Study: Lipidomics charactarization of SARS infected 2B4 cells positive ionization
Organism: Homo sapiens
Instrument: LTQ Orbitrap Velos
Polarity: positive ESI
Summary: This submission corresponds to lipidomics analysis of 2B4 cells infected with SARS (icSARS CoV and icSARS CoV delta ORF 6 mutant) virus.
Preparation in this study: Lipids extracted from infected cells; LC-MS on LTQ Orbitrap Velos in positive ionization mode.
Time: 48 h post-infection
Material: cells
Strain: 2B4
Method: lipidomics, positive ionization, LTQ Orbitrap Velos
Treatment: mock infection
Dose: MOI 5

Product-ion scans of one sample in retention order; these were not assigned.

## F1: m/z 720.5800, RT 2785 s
184.0045	100
579.5499	23
184.9874	18
185.9969	7
720.5720	4
280.3286	3
578.5458	3
479.3185	3
577.5219	2
480.3461	2

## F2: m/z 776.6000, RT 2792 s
184.0171	100
390.2769	29
185.0080	27
392.2669	12
387.2836	10
186.0426	9
758.5643	7
385.2542	5
418.3215	3
635.6174	3

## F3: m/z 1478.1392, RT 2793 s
760.6151	100
718.5939	87
744.6156	23
734.5857	19
774.6046	16
732.6149	13
943.6360	10
1419.0756	8
745.5863	4
901.7703	4
758.6683	4
759.8995	4
719.5980	4
733.6180	3

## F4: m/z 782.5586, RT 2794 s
723.5051	100
627.5542	80
184.0305	70
599.5479	17
641.5933	8
628.1708	4
724.2285	4

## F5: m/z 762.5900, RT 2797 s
184.0272	100
185.0022	31
186.0164	12
378.2459	4

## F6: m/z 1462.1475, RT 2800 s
744.6046	100
718.5896	94
758.5879	14
732.5920	13
927.6610	7
1403.1461	6
901.6460	6
745.5306	2

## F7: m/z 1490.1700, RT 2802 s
746.6138	100
745.6130	92
744.6086	83
758.6168	16
759.7631	14
760.6481	12
771.6772	10
772.6288	8
719.5687	8
1431.1351	8
929.7496	7
928.7830	7
927.6945	6
718.5496	5

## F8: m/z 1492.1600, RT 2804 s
774.6111	100
718.5676	79
744.6160	29
748.6149	29
732.5834	26
746.6168	21
747.7090	19
760.5974	18
788.7026	14
745.6027	13
1433.1387	12
957.7303	9
758.5782	7
901.6554	5

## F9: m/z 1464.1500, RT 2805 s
746.6377	100
745.6422	88
719.6124	85
718.5945	77
744.6378	60
720.6224	54
760.6373	17
1405.2430	14
759.6077	13
732.6127	13
733.7295	10
929.6975	8
734.6575	8
758.6448	8

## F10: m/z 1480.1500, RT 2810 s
761.6278	100
719.5991	96
760.6245	68
762.6394	64
720.6085	60
718.6152	49
734.6193	31
746.6187	31
735.6064	18
733.6258	18
745.6194	18
775.7292	18
774.6014	16
1421.1357	16

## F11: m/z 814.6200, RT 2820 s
184.0015	100
629.5712	32
185.0037	23
185.9977	9
755.5215	7
771.5558	4
673.5526	3

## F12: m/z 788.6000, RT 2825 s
183.9971	100
603.5449	25
184.9975	25
186.0059	7
729.5288	3

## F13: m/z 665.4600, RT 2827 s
609.3925	100
608.4807	23
553.3548	13
552.3685	6
610.0175	5

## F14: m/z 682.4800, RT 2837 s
502.4907	100
264.2220	57
520.6028	36
536.5345	32
558.5222	29
665.5798	21
673.4297	14
664.5022	10
504.4733	9
626.5181	8
674.0303	7
311.2894	6
595.0790	5
345.3251	5

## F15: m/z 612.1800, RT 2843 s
357.0657	100
355.0680	63
285.0083	50
287.0052	42
221.0833	39
356.0685	37
149.0442	29
299.0601	25
286.0086	22
239.0938	21
301.0573	20
402.9819	16
223.0796	15
281.0489	14

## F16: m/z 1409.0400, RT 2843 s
1384.6742	100
1349.9117	23
691.8356	16
719.6024	15
747.6741	13
1096.9341	11
872.1234	11
733.6556	7
662.7499	7
679.7334	6
622.5923	5

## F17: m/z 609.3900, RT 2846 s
553.3428	100
355.0479	34
552.3752	23
497.2687	8
496.2647	4
281.0199	2

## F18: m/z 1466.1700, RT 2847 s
746.6403	100
720.6219	90
747.6449	39
748.6318	24
719.6224	21
760.6489	19
718.6035	15
734.6351	14
721.6238	10
1407.1647	10
929.6936	7
903.6813	7
745.6409	6
761.6248	5

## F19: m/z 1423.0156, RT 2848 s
705.5974	100
718.6456	86
903.7397	63
720.6534	58
901.7589	55
902.7065	32
719.5204	28
733.2889	20
703.6044	19
746.5839	15
734.6116	13
772.6863	13
799.5248	11
704.5867	11

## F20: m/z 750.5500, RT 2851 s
364.2517	100
390.2864	68
392.2722	60
387.3060	50
732.5557	30
361.2606	18
184.0417	18
359.2270	16
609.6125	13
185.1049	7
186.0859	5
365.3190	5
266.2681	4
187.1254	2

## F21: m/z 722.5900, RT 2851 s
184.0168	100
663.4525	52
185.0033	33
186.0260	13
364.2630	6
607.4064	4
705.4968	3
359.2928	2

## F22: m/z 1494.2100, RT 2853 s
747.6260	100
746.6331	68
748.6385	65
760.5793	22
761.6592	20
720.5991	15
762.6528	12
734.6154	12
774.6262	11
1435.1210	10
930.7267	9
931.7738	6
721.6339	5
749.7317	5

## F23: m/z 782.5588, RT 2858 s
627.5303	100
723.4854	95
184.0090	82
641.5499	53
599.5134	16
628.1821	4

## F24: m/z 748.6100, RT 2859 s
184.0282	100
185.0226	27
186.0131	11
364.2573	11
385.2786	4

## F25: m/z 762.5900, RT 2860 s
184.0231	100
184.9949	31
186.0130	12
577.6019	5
378.2980	4

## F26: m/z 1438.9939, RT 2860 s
720.6412	100
721.6147	82
718.6124	68
719.6768	63
732.5870	16
733.6552	16
734.6155	15
1380.1865	14
735.7203	12
746.6992	9
904.7654	7
693.7004	5
747.6630	5
901.7031	5

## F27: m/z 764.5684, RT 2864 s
378.2517	100
623.5319	52
387.2885	51
184.0149	29
746.5597	27
392.3431	19
663.4990	15
185.0903	12
186.0607	10
406.3432	10
404.3116	9
373.2942	7
579.5197	6
705.5887	5

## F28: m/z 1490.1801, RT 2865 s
746.6354	100
744.6102	65
772.6624	18
758.5988	13
760.6301	11
770.6366	8
718.6183	8
927.6505	7
1431.2142	7
745.6072	6
720.7035	6
929.7297	5
747.3423	3
786.6669	2

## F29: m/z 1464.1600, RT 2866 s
746.6023	100
718.5834	64
720.6140	43
744.6271	34
732.5745	14
760.6107	13
901.7384	7
1405.1420	6
758.6055	6
734.5685	6
927.6038	6
745.5701	5
747.2044	4
929.6600	3

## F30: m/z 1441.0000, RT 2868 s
720.6146	100
721.6262	91
735.6015	17
734.6912	14
722.6494	10
904.8019	9
903.7828	7
1382.1027	5
719.6567	4
723.6488	2
718.6512	2

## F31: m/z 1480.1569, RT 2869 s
720.6172	100
760.6145	77
746.6453	35
734.6180	31
774.6990	18
943.7074	10
1421.1071	9
761.6508	8
748.6409	7
747.7021	5
719.6014	5
733.6194	4
718.6042	4
762.6719	4

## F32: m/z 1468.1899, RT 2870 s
747.6099	100
721.5900	82
748.6313	59
720.5981	58
746.6233	56
722.6168	46
761.6772	19
735.6725	15
1409.2202	13
762.6335	10
736.7003	9
930.8689	9
734.6298	8
904.7360	8

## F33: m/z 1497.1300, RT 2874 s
748.6946	100
750.6122	69
747.6810	59
749.6910	55
722.6736	48
776.7288	39
763.6707	39
761.8618	35
721.6363	30
762.7307	29
736.7461	26
746.6695	22
775.7712	21
737.6677	19

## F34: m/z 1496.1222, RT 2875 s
748.6844	100
747.6816	94
749.6157	93
761.6345	38
720.7051	33
721.5499	30
746.7130	29
750.6687	29
762.6594	28
775.6514	28
722.6007	27
774.7294	25
735.6299	24
760.6356	19

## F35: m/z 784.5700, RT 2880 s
184.0399	100
725.5193	19
724.5370	17
629.5771	7
643.5858	4
185.0210	4
600.5160	3
601.5558	2

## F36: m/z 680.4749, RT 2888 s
663.6431	100
624.5612	76
662.5330	71
606.5547	31
567.3015	14
484.4625	11
561.7150	10
630.9266	8
399.2583	7
650.0259	6
583.4030	6
391.4230	5
184.1946	4
322.6716	4

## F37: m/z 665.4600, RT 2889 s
609.4180	100
608.5326	24
553.3670	13
552.3817	6
610.1633	4

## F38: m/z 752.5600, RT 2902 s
364.2261	100
392.2483	77
389.2777	45
734.5593	28
361.2276	22
611.5099	15
390.2422	11
365.1840	4
266.2322	3
393.2234	3

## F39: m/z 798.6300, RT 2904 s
184.0285	100
755.5350	28
185.0159	19
657.5856	8
186.0035	5
664.5092	5
739.5065	3
675.5488	2

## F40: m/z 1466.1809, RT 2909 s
746.6241	100
720.5959	89
734.7003	19
760.6287	19
747.6725	8
929.6241	8
903.6774	8
1407.1199	7
721.6198	6
745.8152	5
748.7069	5
719.6415	3
718.5872	3
706.6476	2

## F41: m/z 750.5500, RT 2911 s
364.2426	100
390.2595	65
392.3611	50
387.2706	45
732.5405	32
707.5363	23
361.2603	16
359.2295	15
184.0194	14
609.5106	12
185.0205	8
186.0202	6
365.2333	5
412.2335	2

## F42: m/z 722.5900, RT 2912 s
184.0116	100
184.9952	33
663.4875	21
186.0075	14
364.2194	10
359.2410	3
705.5557	2

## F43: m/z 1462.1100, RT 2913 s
744.6230	100
718.6100	58
746.5214	32
720.7036	30
758.7561	21
732.6274	21
716.6930	13
1403.2888	9
742.6835	9
927.8354	8
901.7911	7
692.2209	7
692.8973	5
760.5724	5

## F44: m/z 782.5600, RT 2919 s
723.5115	100
184.0062	74
641.5934	66
627.5692	29
599.5394	18
422.3097	5
724.5621	3
613.6285	3

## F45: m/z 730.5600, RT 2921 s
391.2787	100
392.2706	66
390.2803	58
589.5726	28
712.5849	27
340.2790	21
184.0395	17
339.2892	14
341.2722	12

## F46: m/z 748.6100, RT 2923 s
184.0429	100
364.2371	27
185.0263	26
186.0361	11
385.2643	9
730.5240	4

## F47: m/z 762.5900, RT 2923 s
184.0143	100
184.9954	26
185.9910	10
577.5232	5
378.2311	3

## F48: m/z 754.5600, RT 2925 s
393.2757	100
392.2984	64
394.2870	58
613.5799	42
736.5710	32
362.2561	26
363.2577	17
361.2674	14
365.2675	5
695.4854	4
390.2941	4
364.2349	4
391.4025	3

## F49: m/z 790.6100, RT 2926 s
605.5683	100
184.0144	47
649.5410	18
184.9940	11
406.2951	7
747.5376	5
186.0036	4
606.2222	4
635.6038	3
731.5371	3

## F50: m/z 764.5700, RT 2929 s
378.2690	100
623.5089	66
387.2743	41
406.3114	40
184.0158	37
746.6212	21
185.0054	11
185.9923	10
359.3318	10
579.6813	8
404.2645	7
392.3541	5
609.6378	3
379.3039	3

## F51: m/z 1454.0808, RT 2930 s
720.6460	100
734.7120	54
721.8440	15
748.7113	12
747.7467	11
735.6349	10
707.7222	9
722.7062	9
903.8160	9
732.7000	8
733.6882	8
1395.0826	7
718.9034	5
708.7096	4

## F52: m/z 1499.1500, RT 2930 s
979.7954	100
796.6873	78
732.6104	47
703.7180	42
794.8273	41
797.5542	37
705.8876	33
704.9655	32
894.8635	30
735.7309	29
1352.7958	28
980.7469	27
766.7160	22
747.5787	21

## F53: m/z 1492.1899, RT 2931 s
746.6409	100
760.6381	24
772.6556	10
720.6414	10
732.6061	8
929.6799	8
747.6313	8
1433.1488	5
745.8168	5
748.6484	4
774.7395	3
734.6898	3
744.6837	2
786.6361	2

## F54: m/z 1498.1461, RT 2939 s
761.7699	100
735.7363	92
723.6206	90
763.5223	71
793.3973	58
732.5404	57
835.7676	55
794.9135	51
762.7739	50
780.7928	49
766.5920	48
884.6971	45
748.7177	45
744.8262	42

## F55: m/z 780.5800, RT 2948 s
393.2729	100
392.2893	67
394.2740	53
639.5710	45
388.2782	43
762.6008	34
389.2849	30
387.2745	24
419.2864	13
611.5584	11
184.0036	9
420.2988	8
418.2914	6
721.5232	5

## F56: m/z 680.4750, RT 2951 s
624.5038	100
662.6758	32
539.5563	24
663.5991	23
568.4487	9
623.5319	7
184.0425	7
661.9825	6
583.2545	5
538.7094	4
561.6179	3
185.0197	3
672.2675	3
625.1902	3

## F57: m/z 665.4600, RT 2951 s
497.2690	100
496.2661	69
553.3317	54
552.3288	25
441.2066	14
495.2629	13
440.2040	13
609.3943	10
439.2016	3
184.0723	3
608.3911	3
551.3246	2

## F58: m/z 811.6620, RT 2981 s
184.0180	100
752.5743	50
627.5659	46
753.5792	44
794.7051	14
184.9748	11
628.5706	9
629.5497	7
751.5896	4
793.6662	4

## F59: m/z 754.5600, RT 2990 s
613.5744	100
393.2925	42
392.3043	28
394.2740	23
736.5764	14
362.2771	11
363.2672	7
361.2681	6
418.3171	4
390.2952	4

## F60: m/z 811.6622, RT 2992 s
751.5693	100
752.5502	82
184.0284	72
627.5869	15
628.5833	14
793.6879	13
184.9072	4
753.4516	2

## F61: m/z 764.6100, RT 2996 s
184.0000	100
184.9910	30
186.0150	11
623.5081	6
378.2348	4
387.2867	2

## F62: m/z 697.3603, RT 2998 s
323.3019	100
680.2706	78
339.9739	22
305.2513	16
641.4755	5

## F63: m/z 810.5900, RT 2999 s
751.5587	100
184.0199	19
627.5670	18
750.7325	4
752.5205	3

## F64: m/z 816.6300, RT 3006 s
184.0327	100
184.9975	20
432.3217	11
631.5925	11
757.5520	10
186.0195	6
773.5430	3
798.6651	2

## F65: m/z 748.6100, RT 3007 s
184.0213	100
364.2385	42
185.0119	23
607.5632	22
385.2569	16
185.9997	9
730.5061	8
606.5821	3
390.2665	2

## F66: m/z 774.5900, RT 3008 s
184.0027	100
633.5760	37
731.5063	35
390.2230	13
184.9532	11
385.2631	4
632.6210	4
185.9961	4
631.5986	3
756.6364	3
414.2613	2
651.5705	2

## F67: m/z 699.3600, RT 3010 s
682.2892	100
323.2780	54
325.2777	31
324.3162	27
342.0691	18
340.0758	11
307.2898	5
306.3766	4
680.8380	3
682.9645	2

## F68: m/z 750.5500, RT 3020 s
364.2698	100
390.2891	68
392.3074	49
387.3137	46
732.5811	32
609.5793	18
361.2906	17
707.5477	15
359.2732	15
365.2664	6
184.0321	4
266.2471	3
366.3212	2

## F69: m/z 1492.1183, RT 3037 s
746.6254	100
760.6139	98
732.5728	74
774.7252	23
605.6357	23
788.6373	17
772.6698	17
720.6816	15
704.6549	14
748.6980	12
734.6874	12
786.6909	11
745.7728	10
747.7274	9

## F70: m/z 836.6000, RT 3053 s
651.5496	100
184.0012	69
777.5640	29
653.5743	6
184.9959	3
778.5396	3
776.5658	2

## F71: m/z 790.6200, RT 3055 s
184.0021	100
184.9832	25
605.5436	14
185.9988	7
649.5026	6
406.2702	4

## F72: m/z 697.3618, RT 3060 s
323.2990	100
680.3182	74
339.9990	22
305.2655	19
679.3002	5

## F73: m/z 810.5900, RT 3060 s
751.5634	100
184.0259	80
627.5781	18
750.5787	9
625.5343	7
669.6269	6
655.5913	6
185.0220	3
752.6915	3
793.5338	2

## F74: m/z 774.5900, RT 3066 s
184.0309	100
633.5891	28
731.5175	17
390.2556	13
185.0321	8
385.3074	4
605.5505	4
632.6000	3
631.5920	2
186.0406	2

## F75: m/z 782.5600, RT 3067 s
723.5150	100
183.9805	67
641.5710	32
599.5186	16
627.5354	11
365.2218	4
764.5923	4
722.8374	4
613.6445	4
640.5973	3
419.2967	3
392.2607	3
364.2224	3
391.2611	3

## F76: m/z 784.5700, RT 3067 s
183.9919	100
643.5683	81
725.5104	31
724.5250	24
601.5330	5
629.5574	4
184.9487	4
741.5176	3
600.5298	3
644.2754	3
723.5262	2

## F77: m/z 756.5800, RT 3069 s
393.2840	100
392.2906	66
394.2783	57
364.2761	36
738.5953	34
365.2803	28
615.5865	25
363.2704	17
697.5196	16
184.0212	10
366.2436	6
391.4597	3

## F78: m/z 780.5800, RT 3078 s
639.5728	100
364.2599	83
417.3321	44
393.2851	36
762.6017	33
392.2780	32
390.2743	31
394.2651	17
418.2850	15
388.2897	14
391.3079	13
389.2922	12
421.3099	10
184.0145	10

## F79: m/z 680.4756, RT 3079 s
624.4767	100
662.5251	49
663.4680	23
623.4591	15
184.0509	14
568.4878	14
495.5717	4
645.6287	4
311.3018	4
567.3994	3
262.3163	3
671.7619	3
649.6003	3
185.1264	3

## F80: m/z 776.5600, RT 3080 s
392.2821	100
385.2593	35
184.0192	23
758.5639	15
733.5485	15
390.2741	11
591.5663	7
635.5853	7
387.2897	4
185.0196	2

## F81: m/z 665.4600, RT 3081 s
609.4207	100
608.4825	22
553.3797	12
552.3804	5
610.1183	4

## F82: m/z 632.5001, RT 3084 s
503.2439	100
615.5176	42
577.4007	39
559.4462	34
614.7844	34
447.2156	26
293.2779	11
558.7670	10
265.2280	8
341.2680	8
613.6717	8
342.3805	6
349.3083	5
347.3197	5

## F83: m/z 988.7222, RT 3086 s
970.7344	100
513.2704	49
713.3946	36
664.8363	23
971.6943	23
313.2808	20
826.7894	20
646.8784	16
369.3443	16
689.7675	16
601.4009	15
715.5717	15
628.5761	14
597.1978	13

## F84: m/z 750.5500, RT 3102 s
364.2164	100
390.2413	64
392.2505	44
387.2470	44
732.5320	32
609.5392	17
361.2451	16
359.2089	12
365.2304	6
707.5519	5
183.9905	3
266.2176	3
366.2707	2

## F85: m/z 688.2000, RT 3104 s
431.0816	100
433.0650	82
432.0793	57
430.0823	24
357.0646	19
429.0778	14
343.0042	14
359.0597	10
358.0760	10
345.0012	8
343.9866	7
355.0605	7
356.0794	6
341.0109	5

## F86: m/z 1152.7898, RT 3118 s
666.6470	100
990.7271	19
648.6450	18
828.6440	17
1134.8776	5

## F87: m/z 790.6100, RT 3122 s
605.5761	100
184.0206	46
185.0231	10
649.6069	9
186.0196	3
747.5078	2

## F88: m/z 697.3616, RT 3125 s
323.2735	100
680.3189	74
641.4494	47
339.9641	23
679.5738	15
305.2509	15
573.5054	5
585.4793	4
599.5468	3
311.3236	2

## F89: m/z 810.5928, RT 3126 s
751.5523	100
184.0077	96
669.6189	20
627.5535	17
625.5624	14
655.5673	9
750.5845	9
752.5427	7
184.9516	5
793.6255	3
648.7283	3

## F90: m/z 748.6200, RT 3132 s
607.5825	100
184.0161	76
364.2416	61
385.2393	21
185.0005	15
606.5745	12
730.5195	11
605.5676	8
185.9985	7
390.2742	4
563.6115	2

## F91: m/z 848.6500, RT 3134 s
707.5967	100
183.9960	94
663.6953	13
789.6194	10
788.5968	7
580.4910	5
526.3575	4
184.9809	4
747.5518	3
549.5176	3
577.5378	2
649.6600	2
665.4933	2
